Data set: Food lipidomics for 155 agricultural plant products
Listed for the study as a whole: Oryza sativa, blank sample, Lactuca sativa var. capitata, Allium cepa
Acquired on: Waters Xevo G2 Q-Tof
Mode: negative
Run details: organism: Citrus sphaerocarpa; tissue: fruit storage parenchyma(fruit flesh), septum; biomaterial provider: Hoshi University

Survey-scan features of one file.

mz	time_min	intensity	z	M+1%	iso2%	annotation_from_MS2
221.8431	0.11	6.5e2	-	-	-
109.0399	0.11	7.8e2	-	-	-
221.8417	0.16	7.1e2	-	-	-
180.8404	0.22	1.1e3	-	-	-
579.1726	0.24	6.4e4	1	33	8
341.1096	0.24	2.9e4	1	11	-
609.1847	0.24	2.6e4	1	29	-
191.0566	0.24	6.5e3	-	-	-
387.1181	0.24	2.7e3	-	-	-
113.0237	0.24	2.6e3	-	-	-
143.0357	0.24	1.3e3	-	-	-
112.9868	0.24	9.4e2	-	-	-
133.0143	0.27	5.6e4	1	5	-
115.0041	0.27	2.9e4	-	-	-
488.8695	0.27	3.6e3	-	-	-
147.0299	0.27	1.7e3	-	-	-
735.2607	0.27	1.7e3	-	-	-
357.8977	0.27	6.5e2	-	-	-
191.0199	0.31	2.7e5	1	7	-
111.0088	0.31	1.6e5	1	7	-
173.0093	0.31	2.2e4	1	8	-
129.0193	0.31	1.3e4	-	-	-
155.9511	0.31	2.4e3	-	-	-
154.9995	0.31	2.3e3	-	-	-
199.9436	0.31	2.3e3	-	-	-
392.0376	0.31	2.1e3	1	24	-
373.1892	0.31	2.0e3	-	-	-
436.9686	0.31	1.5e3	-	-	-
517.2092	0.35	1.8e4	1	25	5
469.1871	0.35	8.5e3	-	-	-
515.1927	0.35	8.3e3	1	29	-
487.1962	0.35	4.1e3	-	-	-
471.2005	0.35	2.3e3	-	-	-
651.2939	0.35	2.0e3	-	-	-
499.1985	0.35	1.1e3	-	-	-
470.1966	0.38	1.9e3	-	-	-
531.2220	0.38	1.6e3	-	-	-
333.1355	0.41	7.3e2	-	-	-
489.2137	0.44	2.0e4	1	26	6
443.2076	0.44	3.1e3	-	-	-
406.9944	0.50	1.4e3	1	36	-
681.9056	0.50	7.0e2	-	-	-
489.8809	0.51	6.7e2	-	-	-
488.8684	0.72	9.3e2	-	-	-
406.9940	0.75	1.4e3	-	-	-
435.9620	0.75	1.1e3	-	-	-
155.9505	0.76	8.6e2	-	-	-
681.9095	0.82	7.0e2	-	-	-
180.8383	0.89	8.1e2	-	-	-
435.9556	0.92	1.0e3	-	-	-
435.9636	0.95	1.0e3	-	-	-
680.8938	1.01	8.0e2	-	-	-
447.9623	1.02	1.7e3	-	-	-
193.0209	1.02	6.8e2	-	-	-
406.9953	1.03	7.8e2	-	-	-
155.9518	1.08	6.8e2	-	-	-
112.0131	1.10	7.0e2	-	-	-
178.8413	1.13	1.5e3	-	-	-
176.8427	1.13	1.3e3	-	-	-
155.9464	1.13	1.1e3	-	-	-
389.9552	1.16	7.9e2	-	-	-
129.0187	1.20	8.9e2	-	-	-
436.9652	1.20	7.3e2	-	-	-
180.8378	1.32	7.6e2	-	-	-
192.0234	1.36	1.6e3	-	-	-
183.9466	1.39	9.8e2	-	-	-
447.9594	1.42	2.7e3	-	-	-
436.9605	1.42	6.4e2	-	-	-
129.0202	1.45	7.9e2	-	-	-
112.0133	1.46	7.5e2	-	-	-
129.0169	1.46	6.8e2	-	-	-
173.0092	1.48	1.2e3	-	-	-
435.9623	1.50	1.0e3	-	-	-
195.9443	1.50	8.3e2	-	-	-
436.9672	1.53	7.4e2	-	-	-
448.9629	1.54	7.4e2	-	-	-
180.8400	1.60	7.8e2	-	-	-
389.9597	1.60	7.6e2	-	-	-
178.8430	1.63	1.7e3	-	-	-
435.9566	1.66	8.4e2	-	-	-
192.0267	1.75	1.0e3	-	-	-
389.9515	1.79	9.6e2	-	-	-
436.9614	1.79	7.7e2	-	-	-
485.2826	1.82	4.0e3	1	48	-
192.0235	1.83	1.0e3	-	-	-
178.8441	1.87	1.3e3	-	-	-
435.9576	1.88	9.2e2	-	-	-
183.9481	1.93	1.1e3	-	-	-
389.9566	1.95	6.7e2	-	-	-
435.9639	1.96	1.0e3	-	-	-
192.0255	1.96	8.2e2	-	-	-
448.9607	2.02	7.3e2	-	-	-
180.8416	2.04	6.6e2	-	-	-
180.8381	2.08	7.6e2	-	-	-
184.9513	2.08	7.2e2	1	16	-
405.0295	2.08	6.9e2	-	-	-
435.9565	2.11	7.2e2	-	-	-
139.9580	2.12	6.2e2	-	-	-
610.3729	2.17	1.0e4	1	34	6
550.3550	2.19	1.2e3	1	34	-
133.0142	2.24	8.3e2	-	-	-
183.9461	2.28	1.1e3	-	-	-
184.9515	2.28	8.0e2	-	-	-
180.8378	2.29	6.7e2	-	-	-
173.0094	2.31	9.0e2	-	-	-
155.9458	2.32	7.1e2	-	-	-
435.9556	2.34	7.2e2	1	37	-
183.9478	2.42	1.1e3	-	-	-
389.9516	2.46	6.4e2	-	-	-
139.9564	2.46	6.1e2	-	-	-
405.0206	2.49	7.1e2	-	-	-
389.9576	2.51	7.9e2	-	-	-
435.9615	2.56	6.0e2	-	-	-
405.0239	2.58	6.6e2	-	-	-
192.0216	2.61	6.8e2	-	-	-
133.0148	2.61	7.1e2	-	-	-
180.8411	2.62	6.8e2	-	-	-
176.8451	2.69	8.1e2	-	-	-
435.9567	2.69	9.6e2	-	-	-
192.0236	2.70	1.1e3	-	-	-
178.8423	2.79	1.7e3	-	-	-
180.8426	2.85	9.3e2	-	-	-
192.0237	2.85	7.0e2	-	-	-
671.4657	2.89	6.4e2	-	-	-
255.2336	2.91	2.3e3	-	-	-
180.8402	2.92	9.2e2	-	-	-
133.0173	3.02	7.3e2	-	-	-
447.9611	3.03	1.3e3	-	-	-
693.4504	3.09	6.3e2	-	-	-
447.9651	3.13	1.2e3	-	-	-
183.9464	3.16	1.2e3	-	-	-
619.4208	3.17	7.9e3	1	37	13
609.3934	3.17	9.7e2	-	-	-
671.4615	3.21	9.3e2	1	36	-
192.0248	3.23	1.2e3	-	-	-
607.4209	3.27	1.2e4	1	44	11
599.3883	3.27	8.7e2	-	-	-
180.8372	3.27	8.3e2	-	-	-
619.4206	3.30	2.9e3	1	42	-
183.9477	3.32	8.3e2	-	-	-
633.4359	3.33	1.2e3	-	-	-
192.0223	3.33	7.7e2	-	-	-
133.0123	3.34	6.6e2	-	-	-
671.4615	3.35	1.3e3	-	-	-
180.8418	3.35	7.4e2	-	-	-
283.2654	3.35	1.4e3	-	-	-
614.4068	3.38	6.7e2	-	-	-
621.4368	3.40	4.1e4	1	40	10
611.4107	3.40	4.2e3	1	43	52
855.5025	3.40	1.3e3	1	46	-
638.4327	3.40	7.8e2	-	-	-
693.4475	3.46	7.1e2	-	-	-
672.4642	3.47	6.8e2	-	-	-
695.4679	3.48	1.5e3	1	44	-
671.4701	3.48	1.4e3	-	-	-
738.5071	3.48	7.9e2	1	69	-
815.4976	3.51	5.8e3	1	67	17
399.3482	3.51	2.7e3	1	22	-
981.5764	3.52	4.5e3	1	58	20
173.0074	3.53	6.2e2	-	-	-
831.5037	3.54	2.9e4	1	48	15	PI 34:3, C43H77O13P [M-H]-
929.4656	3.54	6.2e2	1	63	-
133.0133	3.56	8.3e2	-	-	-
635.4452	3.56	6.1e2	-	-	-
841.5149	3.57	4.5e3	1	53	23
695.4642	3.57	1.5e3	-	-	-
819.5073	3.58	1.3e3	-	-	-
857.5203	3.59	8.2e3	1	58	14	PI 36:4, C45H79O13P [M-H]-
355.3221	3.59	5.1e3	1	24	-
791.4986	3.59	1.5e3	-	-	-
669.4542	3.60	9.5e2	-	-	-
792.4972	3.61	1.3e3	-	-	-
807.5022	3.62	3.6e3	1	38	-
822.5246	3.62	2.6e3	1	52	13
957.5762	3.62	1.3e3	1	25	-
698.5154	3.62	1.1e3	1	47	-
756.4842	3.62	1.0e3	-	-	-
176.8459	3.62	9.1e2	-	-	-
158.9763	3.62	8.5e2	-	-	-
734.4801	3.63	2.1e3	1	47	21
744.5171	3.63	1.9e3	1	45	-
743.4904	3.63	1.5e3	-	-	-
743.4789	3.64	1.4e3	-	-	-
100.9339	3.64	1.4e3	-	-	-
845.5180	3.65	1.5e3	1	40	-
817.5218	3.65	1.4e3	1	48	-
696.4730	3.66	1.2e3	1	57	-
768.5269	3.66	9.3e2	-	-	-
922.5737	3.66	6.9e2	-	-	-
730.5464	3.67	1.3e4	1	49	9	C40H77NO10 [M-H]-
776.5528	3.67	1.3e4	1	45	13
766.5244	3.67	3.1e3	-	-	-
793.5400	3.67	3.1e3	-	-	-
178.8414	3.67	1.5e3	-	-	-
891.5263	3.67	1.2e3	-	-	-
828.5196	3.67	7.4e2	-	-	-
1565.0761	3.69	2.3e3	1	80	38
413.3622	3.71	1.3e3	1	25	-
833.5183	3.72	4.1e4	1	51	14	PI 34:2, C43H79O13P [M-H]-
798.5306	3.72	1.4e3	1	64	-
710.4757	3.73	1.4e3	-	-	-
933.4426	3.73	8.7e2	1	64	-
1148.6568	3.74	6.4e2	-	-	-
859.5346	3.76	1.2e4	1	31	17	PI 36:3, C45H81O13P [M-H]-
1548.0713	3.76	9.3e2	-	-	-
1547.0465	3.76	9.2e2	-	-	-
180.8399	3.76	8.7e2	-	-	-
758.5417	3.79	2.9e4	1	48	-	C41H76NO11-
712.5370	3.79	1.9e4	-	-	-	C40H75NO9 [M-H]-
819.5268	3.79	1.4e4	1	45	-
369.3363	3.79	5.3e3	-	-	-
775.5352	3.79	5.0e3	-	-	-
714.5408	3.79	2.9e3	-	-	-
872.5246	3.79	2.6e3	-	-	-
750.5184	3.79	1.6e3	1	35	-
176.8429	3.79	1.2e3	-	-	-
874.5357	3.79	6.6e2	-	-	-
745.5066	3.81	1.6e3	-	-	-
732.5375	3.81	8.1e2	-	-	-
192.0218	3.81	6.1e2	-	-	-
737.4951	3.84	3.7e3	-	-	-
784.5127	3.84	2.1e3	-	-	-
793.5153	3.84	7.7e2	1	78	-
824.5458	3.85	5.1e3	1	66	19	PC 36:5, C44H78NO8P [M+HCOO]-
786.5282	3.85	1.3e3	1	39	-
774.5282	3.85	8.7e2	-	-	-
686.4732	3.85	8.1e2	1	57	-
698.4741	3.85	1.9e3	1	53	-
672.4718	3.85	8.1e2	-	-	-
697.4784	3.85	6.5e2	-	-	-
847.5383	3.87	2.0e3	1	55	-
693.4493	3.87	1.6e3	1	40	-
733.5159	3.87	6.6e2	-	-	-
959.6008	3.87	2.6e3	1	48	-
795.5207	3.87	2.2e3	1	49	-
724.4953	3.87	9.7e2	-	-	-
742.5476	3.88	7.7e3	1	49	11
795.5309	3.88	1.9e3	1	56	-
759.5318	3.88	1.5e3	-	-	-
761.5555	3.88	1.1e3	-	-	-
772.5507	3.88	1.0e3	-	-	-
696.5393	3.89	2.1e3	1	43	-
762.5611	3.89	1.4e3	-	-	-
732.5187	3.89	9.0e2	-	-	-
835.5354	3.91	1.2e4	1	43	14	PI 34:1, C43H81O13P [M-H]-
714.5570	3.91	1.1e3	-	-	-
761.5617	3.91	9.2e2	-	-	-
985.6116	3.92	5.5e3	1	69	27
568.4945	3.92	7.9e2	-	-	-
845.5448	3.92	7.1e2	-	-	-
180.8431	3.94	7.6e2	-	-	-
861.5496	3.95	5.2e3	-	-	-
721.5014	3.95	4.0e3	1	42	-
863.5550	3.95	9.4e2	-	-	-
800.5452	3.97	1.1e4	1	57	-	PC 34:3, C42H78NO8P [M+HCOO]-
712.4931	3.99	1.8e4	1	42	11	PE 34:3, C39H72NO8P [M-H]-
383.3520	3.99	1.5e4	1	30	-	2-Hydroxylignoceric acid, C24H48O3 [M-H]-
821.5403	3.99	1.0e3	-	-	-
383.3542	4.02	1.1e4	1	40	-	2-Hydroxylignoceric acid, C24H48O3 [M-H]-
747.5184	4.02	2.7e3	-	-	-
700.4896	4.02	1.9e3	-	-	-
767.5348	4.02	1.1e3	-	-	-
766.5385	4.02	9.5e2	-	-	-
738.5072	4.04	2.1e4	1	44	15	PE 36:4, C41H74NO8P [M-H]-
826.5589	4.04	1.3e4	1	54	17
961.6113	4.07	1.1e3	1	56	-
696.4667	4.10	1.5e3	-	-	-
192.0245	4.10	6.8e2	-	-	-
776.5437	4.10	4.7e3	1	53	12
688.4917	4.11	4.4e3	1	52	13
669.4523	4.11	1.4e3	1	54	-
726.5078	4.11	1.2e3	-	-	-
988.6277	4.12	6.0e2	1	23	-
695.4652	4.13	3.5e3	-	-	-
158.9749	4.13	7.9e2	-	-	-
812.5503	4.15	1.2e3	1	47	89
819.5492	4.16	6.3e2	-	-	-
802.5603	4.18	1.8e4	1	52	14	PC 34:2, C42H80NO8P [M+HCOO]-
1472.0691	4.18	1.4e3	1	86	47
742.5418	4.18	1.2e3	-	-	-
714.5083	4.20	4.2e4	1	43	10	PE 34:2, C39H74NO8P [M-H]-
1431.0174	4.20	1.6e3	-	-	-
397.3683	4.21	3.5e3	-	-	-
840.5693	4.21	6.6e2	1	50	-
823.5572	4.23	4.7e3	-	-	-
825.5662	4.23	8.2e2	-	-	-
1498.0859	4.23	7.4e2	1	106	-
740.5240	4.28	2.4e4	1	51	17	PE 36:3, C41H76NO8P [M-H]-
828.5756	4.28	1.5e4	1	49	-
768.5548	4.28	8.6e2	-	-	-
808.5459	4.31	1.6e3	1	49	-
697.4732	4.31	1.3e3	-	-	-
838.5611	4.31	7.4e2	-	-	-
180.8396	4.33	1.4e3	-	-	-
176.8441	4.35	7.3e2	-	-	-
989.6398	4.36	9.9e2	1	36	-
800.5591	4.36	8.8e2	-	-	-
176.8411	4.38	6.8e2	-	-	-
728.5206	4.41	2.3e3	1	38	-
817.5804	4.41	1.0e3	-	-	-
672.4683	4.42	2.0e3	-	-	-
697.4799	4.42	1.8e3	1	43	-
698.4786	4.42	7.9e2	-	-	-
816.5734	4.42	1.8e3	-	-	-
412.3870	4.42	7.9e2	-	-	-
1259.7290	4.42	6.2e2	-	-	-
671.4663	4.43	3.9e3	-	-	-
1259.7479	4.43	9.6e2	-	-	-
109.0392	4.43	6.3e2	-	-	-
411.3849	4.44	2.5e3	-	-	-
716.5233	4.47	9.1e3	1	48	16	PE 34:1, C39H76NO8P [M-H]-
825.5756	4.47	8.5e2	-	-	-
804.5751	4.48	8.8e3	1	45	16
842.5874	4.48	8.4e2	-	-	-
744.5469	4.50	1.0e3	-	-	-
800.5467	4.51	6.6e2	-	-	-
784.5482	4.51	3.3e3	1	52	-
814.5589	4.51	1.4e3	-	-	-
831.5934	4.52	4.3e3	-	-	-
840.5741	4.53	2.5e3	1	43	-
742.5374	4.55	5.3e3	1	48	-
832.5937	4.55	1.3e3	-	-	-
830.5907	4.56	8.5e3	-	-	-	PC 36:2, C44H84NO8P [M+HCOO]-
810.5636	4.60	9.1e2	1	55	31
847.5854	4.60	7.2e2	-	-	-
584.5331	4.60	6.8e2	-	-	-
786.5494	4.60	6.7e2	-	-	-
176.8461	4.66	9.2e2	-	-	-
768.5529	4.67	2.3e3	1	40	17
180.8455	4.67	1.2e3	-	-	-
820.5652	4.67	7.1e2	-	-	-
673.4798	4.67	8.4e2	-	-	-
669.4416	4.68	1.0e3	-	-	-
581.5264	4.68	4.1e3	1	51	-
856.6123	4.69	1.1e3	-	-	-
841.5799	4.70	1.3e3	1	41	-
832.6013	4.70	8.9e2	-	-	-
857.6047	4.70	6.7e2	-	-	-
581.5233	4.71	3.5e3	-	-	-
696.4670	4.71	1.1e3	-	-	-
1261.7423	4.71	6.6e2	-	-	-
192.0245	4.71	6.6e2	-	-	-
178.8432	4.72	1.6e3	-	-	-
827.5799	4.73	1.2e3	-	-	-
698.4842	4.73	8.6e2	-	-	-
673.4755	4.75	9.5e2	-	-	-
669.4515	4.75	7.7e2	-	-	-
109.0393	4.75	7.0e2	-	-	-
842.5980	4.75	6.4e2	-	-	-
804.5824	4.76	9.4e2	-	-	-
699.4931	4.76	8.5e2	-	-	-
693.4454	4.76	6.9e2	-	-	-
829.5815	4.76	8.9e2	-	-	-
109.0413	4.77	8.1e2	-	-	-
158.9764	4.77	8.0e2	-	-	-
830.5901	4.79	1.9e3	-	-	-
860.6469	4.80	4.9e3	-	-	-
804.5748	4.80	9.0e2	1	71	-
802.5557	4.80	8.8e2	-	-	-
861.6500	4.81	2.3e3	-	-	-
176.8433	4.81	1.0e3	-	-	-
815.6467	4.81	9.6e2	-	-	-
877.6366	4.81	1.6e3	-	-	-
974.6242	4.81	7.5e2	-	-	-
814.6435	4.82	2.2e3	-	-	-
862.6560	4.82	1.4e3	-	-	-
850.6194	4.83	1.7e3	-	-	-
852.6228	4.83	7.1e2	1	55	-
698.4822	4.84	6.9e2	-	-	-
794.5788	4.84	7.8e2	-	-	-
842.5879	4.86	9.1e2	-	-	-
828.5777	4.87	8.6e2	-	-	-
192.0233	4.87	6.4e2	-	-	-
100.9341	4.88	1.3e3	-	-	-
133.0139	4.88	7.2e2	-	-	-
844.6038	4.88	7.2e2	-	-	-
699.4996	4.88	6.6e2	1	55	-
158.9748	4.89	8.7e2	-	-	-
854.6042	4.89	8.6e2	-	-	-
669.4494	4.90	9.3e2	-	-	-
1261.7626	4.93	6.0e2	-	-	-
854.5939	4.93	9.5e2	1	52	-
180.8410	4.93	8.5e2	-	-	-
832.6102	4.94	8.6e2	-	-	-
831.5905	4.94	7.1e2	-	-	-
673.4796	4.95	9.7e2	-	-	-
844.6442	4.95	1.1e3	-	-	-
843.5968	4.96	1.8e3	-	-	-
180.8406	4.97	9.4e2	-	-	-
854.5878	4.97	7.0e2	-	-	-
842.5924	4.98	3.4e3	-	-	-
109.0395	4.98	8.8e2	-	-	-
868.6066	4.99	8.4e2	-	-	-
669.4516	4.99	8.2e2	-	-	-
698.4801	4.99	6.5e2	-	-	-
832.5999	5.00	1.1e3	-	-	-
672.4695	5.00	1.2e3	-	-	-
832.6128	5.00	9.0e2	-	-	-
158.9762	5.01	9.8e2	-	-	-
843.6025	5.01	1.2e3	-	-	-
